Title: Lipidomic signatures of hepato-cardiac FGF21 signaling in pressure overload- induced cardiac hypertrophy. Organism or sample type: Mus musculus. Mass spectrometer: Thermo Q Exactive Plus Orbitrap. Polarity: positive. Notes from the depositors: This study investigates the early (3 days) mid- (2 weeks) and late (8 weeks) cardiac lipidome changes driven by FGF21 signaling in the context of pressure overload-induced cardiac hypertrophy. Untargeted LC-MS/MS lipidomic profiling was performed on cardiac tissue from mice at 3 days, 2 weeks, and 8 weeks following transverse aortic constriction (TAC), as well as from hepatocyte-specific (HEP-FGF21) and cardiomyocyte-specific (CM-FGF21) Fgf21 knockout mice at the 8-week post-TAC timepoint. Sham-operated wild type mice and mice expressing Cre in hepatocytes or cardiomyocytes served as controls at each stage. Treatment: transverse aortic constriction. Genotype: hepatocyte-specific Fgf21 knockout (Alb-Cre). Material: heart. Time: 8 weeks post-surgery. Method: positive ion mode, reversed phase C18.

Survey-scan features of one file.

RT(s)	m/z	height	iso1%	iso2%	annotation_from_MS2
32	229.155	1.1e7	-	-
32	243.183	5.7e6	-	-
32	202.180	2.1e6	-	-
32	162.112	2.0e6	-	-
36	204.171	1.1e6	-	-
38	235.192	2.2e6	-	-
40	184.082	1.1e6	-	-
46	346.310	8.0e6	-	-
48	348.326	1.3e6	-	-
50	304.300	2.5e7	-	-
53	660.490	2.3e6	-	-
55	557.399	1.2e6	-	-
57	510.283	9.6e6	-	-
57	484.385	2.0e6	-	-
57	625.383	1.7e6	-	-
59	355.284	1.3e6	-	-
61	332.331	6.5e7	24	2	C23H42N+
63	424.342	1.3e7	-	-	CAR 18:2, C25H45NO4 [M+H]+
69	466.293	4.2e7	24	-	LPE 17:1, C22H44NO7P [M+H]+
69	581.393	2.7e6	-	-
72	360.362	1.3e7	26	-
74	496.340	1.2e8	27	-	LPC 16:0, C24H50NO7P [M+H]+
76	496.332	2.5e6	-	-
78	426.358	7.5e6	-	-	CAR 18:1, C25H47NO4 [M+H]+
78	522.356	5.5e6	-	-	LPC 18:1, C26H52NO7P [M+H]+
82	360.362	2.8e7	28	-	C25H46N [M]+
86	510.356	7.0e6	-	-
103	524.371	1.1e8	28	5
108	482.324	4.9e6	-	-
108	264.218	1.6e6	-	-
116	388.394	2.6e6	-	-
140	332.331	3.1e7	26	-
140	304.300	2.2e7	-	-
140	360.363	9.4e6	24	-
140	284.331	5.7e6	19	-
140	572.438	2.7e6	29	-
140	701.621	2.6e6	-	-
140	616.464	2.6e6	-	-
140	528.412	2.3e6	-	-
140	704.517	2.2e6	42	-
